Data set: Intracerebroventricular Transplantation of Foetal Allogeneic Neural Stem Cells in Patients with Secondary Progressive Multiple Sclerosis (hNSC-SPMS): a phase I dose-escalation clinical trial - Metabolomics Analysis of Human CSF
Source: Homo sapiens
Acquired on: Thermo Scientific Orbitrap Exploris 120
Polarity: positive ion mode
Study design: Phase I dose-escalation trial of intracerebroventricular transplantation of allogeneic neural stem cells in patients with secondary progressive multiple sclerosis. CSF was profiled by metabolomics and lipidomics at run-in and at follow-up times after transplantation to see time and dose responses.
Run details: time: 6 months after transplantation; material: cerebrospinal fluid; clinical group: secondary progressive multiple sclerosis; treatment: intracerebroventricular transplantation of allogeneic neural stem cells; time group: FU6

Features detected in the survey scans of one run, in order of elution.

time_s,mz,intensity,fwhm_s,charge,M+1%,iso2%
39,321.240,3.9e5,4,-,-,-
39,161.128,3.9e5,3,-,-,-
39,930.324,3.8e5,1,2,114,-
39,560.871,3.8e5,1,-,-,-
39,696.846,3.7e5,1,-,-,-
39,628.858,3.7e5,1,-,-,-
39,665.861,3.4e5,1,-,-,-
39,381.298,3.4e5,3,-,-,-
39,941.823,3.1e5,2,1,28,-
39,589.885,2.9e5,1,-,-,-
39,99.531,2.8e5,2,-,-,-
39,244.924,2.6e5,1,-,-,-
39,327.052,2.6e5,2,-,-,-
39,406.952,2.6e5,2,-,-,-
39,440.869,2.2e5,2,-,-,-
39,542.928,2.1e5,1,-,-,-
39,298.187,2.1e5,2,-,-,-
39,870.323,2.0e5,1,-,-,-
39,372.882,2.0e5,2,-,-,-
39,200.041,2.0e5,2,-,-,-
39,531.014,1.9e5,1,-,-,-
39,259.064,1.9e5,1,-,-,-
39,166.047,1.8e5,4,-,-,-
39,240.967,1.8e5,1,-,-,-
39,610.915,1.7e5,2,-,-,-
39,900.807,1.7e5,1,-,-,-
39,383.204,1.7e5,4,-,-,-
39,463.027,1.6e5,1,-,-,-
39,802.836,1.4e5,1,-,-,-
39,741.836,1.3e5,1,-,-,-
39,122.058,1.1e5,1,-,-,-
39,223.094,1.0e5,2,-,-,-
39,167.068,1.0e5,2,-,-,-
39,307.188,9.7e4,4,-,-,-
39,310.913,6.5e5,1,-,-,-
39,191.077,5.1e5,2,-,-,-
39,205.155,5.0e5,2,-,-,-
39,411.094,4.3e5,4,-,-,-
39,174.938,4.0e5,1,-,-,-
39,185.042,3.5e5,4,-,-,-
39,169.095,3.1e5,2,-,-,-
39,474.940,3.0e5,1,-,-,-
39,441.189,2.9e5,4,-,-,-
39,183.110,2.5e5,2,-,-,-
39,106.951,2.3e5,2,-,-,-
39,195.099,2.0e5,4,-,-,-
39,337.075,1.8e5,4,-,-,-
39,277.214,1.6e5,3,-,-,-
39,176.122,1.4e5,2,-,-,-
40,707.169,3.1e5,4,-,-,-
40,149.019,2.3e5,2,-,-,-
40,291.193,2.3e5,4,-,-,-
40,178.059,1.8e5,4,-,-,-
40,709.167,1.6e5,3,-,-,-
40,181.083,1.6e5,4,-,-,-
40,493.202,1.5e5,2,-,-,-
40,262.916,7.7e5,1,-,-,-
40,234.894,6.1e5,1,-,-,-
40,346.863,5.2e5,1,-,-,-
40,608.783,4.0e5,1,-,-,-
40,358.843,3.6e5,1,-,-,-
40,278.875,3.6e5,1,-,-,-
40,575.106,1.5e5,4,-,-,-
40,636.656,8.9e5,1,-,-,-
40,574.704,6.6e5,1,-,-,-
40,702.647,6.3e5,1,-,-,-
40,704.644,6.0e5,1,-,-,-
40,580.695,4.9e5,1,-,-,-
40,638.653,4.6e5,1,-,-,-
40,150.932,4.5e5,1,-,-,-
40,760.605,4.3e5,1,-,-,-
40,522.736,4.1e5,1,-,-,-
40,348.814,3.8e5,1,-,-,-
40,396.790,3.4e5,1,-,-,-
40,632.662,3.3e5,1,-,-,-
40,350.811,2.9e5,1,-,-,-
40,410.767,2.1e5,1,-,-,-
40,222.868,8.3e5,1,-,-,-
40,634.659,8.2e5,1,-,-,-
40,512.707,7.8e5,1,-,-,-
40,570.666,7.7e5,1,-,-,-
40,564.675,6.8e5,1,-,-,-
40,224.865,6.4e5,1,-,-,-
40,454.748,6.0e5,1,-,-,-
40,694.615,5.7e5,1,-,-,-
40,692.618,5.6e5,1,-,-,-
40,408.770,4.0e5,1,-,-,-
40,466.728,3.8e5,1,-,-,-
40,282.823,3.8e5,1,-,-,-
40,406.772,3.6e5,1,-,-,-
40,464.731,2.1e5,1,-,-,-
41,398.741,8.7e5,1,-,-,-
41,618.596,8.4e5,1,-,-,-
41,604.573,7.9e5,1,-,-,-
41,676.554,7.4e5,1,-,-,-
41,340.782,6.3e5,1,-,-,-
41,666.526,6.2e5,1,-,-,-
41,456.700,6.1e5,1,-,-,-
41,98.919,5.9e5,2,-,-,-
41,732.516,5.8e5,1,-,-,-
41,554.646,5.8e5,1,-,-,-
41,664.529,5.6e5,1,-,-,-
41,792.471,5.6e5,1,-,-,-
41,400.738,5.3e5,1,-,-,-
41,458.697,5.0e5,1,-,-,-
41,790.475,4.9e5,1,-,-,-
41,506.626,4.8e5,1,-,-,-
41,328.802,4.7e5,1,-,-,-
41,514.658,4.3e5,1,-,-,-
41,504.675,4.1e5,1,-,-,-
41,562.634,4.0e5,1,-,-,-
41,724.484,4.0e5,1,-,-,-
41,396.744,3.5e5,1,-,-,-
41,572.617,3.4e5,1,-,-,-
41,142.901,3.4e5,2,-,-,-
41,726.481,2.5e5,1,-,-,-
41,624.541,2.4e5,1,-,-,-
41,320.770,1.7e5,1,-,-,-
41,608.567,8.9e5,2,-,-,-
41,366.913,8.8e5,1,-,-,-
41,388.712,8.5e5,2,-,-,-
41,318.773,8.4e5,1,-,-,-
41,486.658,8.2e5,2,-,-,-
41,424.872,7.5e5,1,-,-,-
41,448.668,6.8e5,2,-,-,-
41,504.872,6.8e5,1,-,-,-
41,502.875,6.8e5,1,-,-,-
41,446.671,6.7e5,2,-,-,-
41,390.709,6.3e5,2,-,-,-
41,552.605,6.3e5,2,-,-,-
41,422.875,6.2e5,1,-,-,-
41,436.688,6.1e5,2,-,-,-
41,270.798,5.9e5,2,-,-,-
41,250.996,5.8e5,1,-,-,-
41,494.646,5.7e5,2,-,-,-
41,328.998,5.5e5,1,-,-,-
41,330.753,5.2e5,2,-,-,-
41,540.789,5.0e5,1,-,-,-
41,316.986,4.9e5,2,-,-,-
41,386.715,4.9e5,1,-,-,-
41,610.564,4.8e5,1,-,-,-
41,504.629,4.7e5,1,-,-,-
41,378.729,4.6e5,2,-,-,-
41,480.833,4.5e5,1,-,-,-
41,274.792,4.5e5,1,-,-,-
41,544.617,4.4e5,1,-,-,-
41,542.786,4.4e5,1,-,-,-
41,450.665,4.0e5,1,-,-,-
41,598.748,3.6e5,1,-,-,-
41,374.945,3.5e5,1,-,-,-
41,328.756,3.5e5,1,-,-,-
41,368.910,3.4e5,1,-,-,-
41,508.623,3.4e5,1,-,-,-
41,444.673,3.2e5,1,-,-,-
41,564.585,3.1e5,1,-,-,-
41,212.839,3.1e5,2,-,-,-
41,214.836,3.1e5,2,-,-,-
41,658.705,3.0e5,2,-,-,-
41,566.582,3.0e5,2,-,-,-
41,622.544,2.5e5,1,-,-,-
41,716.664,2.4e5,2,-,-,-
41,602.576,2.2e5,1,-,-,-
41,602.742,2.0e5,1,-,-,-
41,502.632,1.9e5,1,-,-,-
41,259.028,1.9e5,2,-,-,-
41,544.783,1.7e5,2,-,-,-
41,660.700,1.7e5,1,-,-,-
41,718.661,1.5e5,2,-,-,-
41,150.014,1.3e5,2,-,-,-
41,151.048,9.0e5,1,-,-,-
41,844.591,8.6e5,1,-,-,-
41,498.837,8.0e5,1,-,-,-
41,672.713,7.7e5,1,-,-,-
41,846.588,7.3e5,1,-,-,-
41,482.830,7.0e5,1,-,-,-
41,778.448,7.0e5,1,-,-,-
41,152.032,6.8e5,1,-,-,-
41,786.436,6.8e5,1,-,-,-
41,550.804,6.7e5,1,-,-,-
41,308.955,6.6e5,2,-,-,-
41,614.754,5.7e5,1,-,-,-
41,728.674,5.6e5,1,-,-,-
41,786.633,5.6e5,1,-,-,-
41,842.594,5.6e5,1,-,-,-
41,608.763,5.5e5,1,-,-,-
41,788.630,5.3e5,1,-,-,-
41,90.055,5.3e5,1,-,-,-
41,484.827,4.4e5,1,-,-,-
41,848.586,4.2e5,1,-,-,-
41,784.636,4.1e5,1,-,-,-
41,726.677,4.1e5,1,-,-,-
41,562.588,4.0e5,1,-,-,-
41,666.722,3.9e5,1,-,-,-
41,798.416,3.8e5,1,-,-,-
41,730.672,3.8e5,1,-,-,-
41,185.032,3.8e5,1,-,-,-
41,600.745,3.4e5,1,-,-,-
41,510.817,3.3e5,1,-,-,-
41,674.709,3.1e5,1,-,-,-
41,426.869,2.9e5,2,-,-,-
41,170.970,2.5e5,1,-,-,-
41,538.792,2.4e5,1,-,-,-
41,796.420,2.3e5,1,-,-,-
41,512.814,2.0e5,1,-,-,-
41,596.750,1.7e5,1,-,-,-
42,554.798,8.0e5,1,-,-,-
42,261.011,7.7e5,1,-,-,-
42,499.033,5.5e5,1,-,-,-
42,211.019,4.4e5,1,-,-,-
42,436.884,4.1e5,1,-,-,-
42,616.947,3.9e5,1,-,-,-
42,556.795,3.3e5,1,-,-,-
42,434.887,3.0e5,1,-,-,-
42,102.055,2.5e5,1,-,-,-
42,103.039,2.3e5,1,-,-,-
42,263.008,2.0e5,1,-,-,-
42,316.111,6.2e5,1,-,-,-
42,332.095,5.2e5,2,-,-,-
42,127.039,3.7e5,68,-,-,-
42,231.145,3.1e5,1,-,-,-
42,354.077,3.0e5,1,-,-,-
42,310.113,2.9e5,2,-,-,-
42,233.063,2.6e5,2,-,-,-
42,335.095,2.5e5,1,-,-,-
42,133.074,2.4e5,1,-,-,-
42,276.119,2.4e5,1,-,-,-
42,99.044,2.3e5,1,-,-,-
42,412.036,2.1e5,1,-,-,-
42,277.089,1.9e5,1,-,-,-
42,255.097,1.8e5,1,-,-,-
42,129.066,1.7e5,4,-,-,-
42,87.044,1.7e5,2,-,-,-
42,238.967,7.8e5,1,-,-,-
42,249.156,4.2e5,1,-,-,-
42,116.071,2.8e5,3,-,-,-
42,245.136,2.6e5,1,-,-,-
42,170.033,2.3e5,1,-,-,-
42,162.998,2.1e5,1,-,-,-
42,83.022,1.3e5,2,-,-,-
42,219.170,8.8e5,1,-,-,-
42,187.058,7.3e5,1,-,-,-
42,257.161,5.7e5,1,-,-,-
42,129.055,1.7e5,3,-,-,-
42,220.069,1.6e5,2,-,-,-
42,235.079,1.3e5,2,-,-,-
42,579.171,1.1e5,2,-,-,-
43,276.144,8.6e5,1,-,-,-
43,314.085,7.1e5,1,-,-,-
43,173.042,6.6e5,1,-,-,-
43,244.079,6.5e5,2,-,-,-
43,245.077,5.5e5,1,-,-,-
43,256.093,5.4e5,1,-,-,-
43,274.092,5.0e5,1,-,-,-
43,289.047,4.9e5,1,-,-,-
43,171.113,4.8e5,1,-,-,-
43,158.118,4.8e5,1,-,-,-
43,233.113,4.6e5,1,-,-,-
43,283.140,4.4e5,1,-,-,-
43,456.994,4.4e5,1,-,-,-
43,228.087,4.0e5,1,-,-,-
43,257.074,4.0e5,1,-,-,-
43,305.098,3.4e5,1,-,-,-
43,367.150,3.4e5,1,-,-,-
43,176.128,3.1e5,1,-,-,-
43,417.062,3.0e5,1,-,-,-
43,224.128,2.6e5,1,-,-,-
43,141.018,2.6e5,1,-,-,-
43,111.055,2.5e5,2,-,-,-
43,177.102,2.5e5,1,-,-,-
43,143.082,2.0e5,1,-,-,-
43,246.108,2.0e5,2,-,-,-
43,269.074,1.9e5,1,-,-,-
43,189.073,1.8e5,1,-,-,-
43,194.117,1.8e5,1,-,-,-
43,292.103,1.2e5,3,-,-,-
43,180.102,1.1e5,1,-,-,-
43,152.071,8.6e4,4,-,-,-
43,137.046,8.7e5,1,-,-,-
43,72.081,8.3e5,1,-,-,-
43,252.972,7.3e5,1,-,-,-
43,163.123,7.3e5,1,-,-,-
43,211.069,5.4e5,1,-,-,-
43,153.041,5.2e5,1,-,-,-
43,287.980,4.9e5,1,-,-,-
43,157.097,4.8e5,1,-,-,-
43,232.154,4.2e5,1,-,-,-
43,148.060,4.0e5,1,-,-,-
43,291.070,3.5e5,1,-,-,-
43,186.112,2.9e5,1,-,-,-
43,212.999,2.9e5,1,-,-,-
43,148.982,2.6e5,1,-,-,-
43,102.128,2.3e5,2,-,-,-
43,153.066,2.2e5,1,-,-,-
43,152.047,1.9e5,2,-,-,-
43,263.016,1.7e5,2,-,-,-
43,115.050,1.6e5,2,-,-,-
43,174.112,1.6e5,1,-,-,-
43,106.050,1.4e5,2,-,-,-
43,305.122,1.4e5,1,-,-,-
43,349.061,1.4e5,1,-,-,-
43,218.988,1.3e5,1,-,-,-
43,133.050,1.3e5,2,-,-,-
43,113.035,1.3e5,1,-,-,-
43,277.032,1.1e5,1,-,-,-
43,190.071,1.1e5,1,-,-,-
43,199.108,1.0e5,1,-,-,-
43,186.076,9.7e4,3,-,-,-
43,170.118,9.5e4,3,-,-,-
43,125.071,9.1e4,1,-,-,-
43,142.086,8.9e4,2,-,-,-
43,251.201,8.3e4,6,-,-,-
43,135.003,8.6e5,1,-,-,-
43,193.097,6.2e5,2,-,-,-
43,250.038,5.7e5,1,-,-,-
43,182.985,4.6e5,1,-,-,-
43,96.045,4.3e5,2,-,-,-
43,141.959,3.5e5,2,-,-,-
43,146.081,2.2e5,2,-,-,-
43,191.962,2.1e5,4,-,-,-
43,94.065,1.9e5,2,-,-,-
43,242.982,1.8e5,1,-,-,-
43,168.063,1.5e5,1,-,-,-
43,151.035,1.4e5,2,-,-,-
43,231.084,1.1e5,1,-,-,-
43,338.919,8.1e4,3,-,-,-
43,84.044,5.2e5,66,-,-,-
43,132.987,4.8e5,1,-,-,-
43,265.998,2.7e5,2,-,-,-
43,426.218,2.7e5,3,-,-,-
43,128.071,1.7e5,4,-,-,-
43,210.050,1.3e5,1,-,-,-
43,270.967,8.5e4,1,-,-,-
43,265.023,6.5e4,2,-,-,-
44,82.945,5.6e5,2,-,-,-
44,378.925,3.1e5,2,-,-,-
44,172.133,2.9e5,2,-,-,-
44,200.859,1.2e5,2,-,-,-
44,136.062,1.1e5,4,-,-,-
44,99.014,8.0e4,2,-,-,-
44,158.154,7.2e4,23,-,-,-
44,220.118,7.1e4,3,-,-,-
44,306.958,6.7e4,1,-,-,-
44,296.926,6.4e4,2,-,-,-
44,380.697,5.9e4,5,-,-,-
44,285.242,1.3e5,11,-,-,-
44,374.735,1.2e5,3,-,-,-
44,312.782,1.2e5,4,-,-,-
44,496.840,1.2e5,2,-,-,-
44,382.693,1.1e5,5,-,-,-
44,316.776,1.0e5,4,-,-,-
44,432.694,8.7e4,3,-,-,-
44,430.697,7.5e4,4,-,-,-
44,284.134,6.9e4,2,-,-,-
44,193.959,6.7e4,3,-,-,-
44,376.732,6.5e4,2,-,-,-
44,207.014,5.4e4,1,-,-,-
44,239.149,3.8e5,3,1,10,-
44,240.181,2.0e5,3,-,-,-
44,205.097,1.4e5,5,-,-,-
44,478.146,8.7e4,9,-,-,-
44,582.208,8.7e4,4,1,51,30
44,441.189,6.5e4,2,-,-,-
44,268.773,6.4e4,5,-,-,-
44,479.143,5.8e4,7,-,-,-
44,284.207,7.1e4,2,-,-,-
44,656.226,5.5e4,3,-,-,-
45,476.322,1.5e5,4,1,29,-
45,185.128,1.4e5,2,-,-,-
45,188.071,1.0e5,5,-,-,-
45,187.126,6.2e4,28,-,-,-
45,477.146,2.5e5,10,-,-,-
45,384.690,8.4e4,5,-,-,-
45,170.970,6.2e4,4,-,-,-
45,405.107,5.8e4,10,-,-,-
46,147.003,5.0e4,2,-,-,-
47,208.817,1.4e5,6,-,-,-
47,266.776,1.3e5,6,-,-,-
47,264.779,1.2e5,5,-,-,-
47,189.888,1.1e5,6,-,-,-
47,110.522,1.1e5,2,-,-,-
47,326.732,1.0e5,6,-,-,-
47,305.157,6.0e4,4,-,-,-
47,236.998,6.2e5,4,1,7,-
47,206.820,1.5e5,6,-,-,-
47,324.735,1.5e5,6,-,-,-
47,99.512,3.9e5,2,-,-,-
47,258.980,2.5e5,3,-,-,-
47,191.885,7.3e4,5,-,-,-
47,163.956,5.2e4,8,-,-,-
48,316.939,9.2e4,3,-,-,-
48,213.983,7.5e4,8,-,-,-
48,125.986,6.1e4,6,-,-,-
48,322.738,1.2e5,5,-,-,-
48,173.957,7.1e4,8,-,-,-
48,189.972,5.6e4,7,-,-,-
48,440.652,5.0e4,5,-,-,-
48,170.961,1.7e5,9,-,-,-
48,151.937,1.4e5,10,-,-,-
48,190.967,5.3e4,7,-,-,-
49,131.930,5.3e5,11,-,-,-
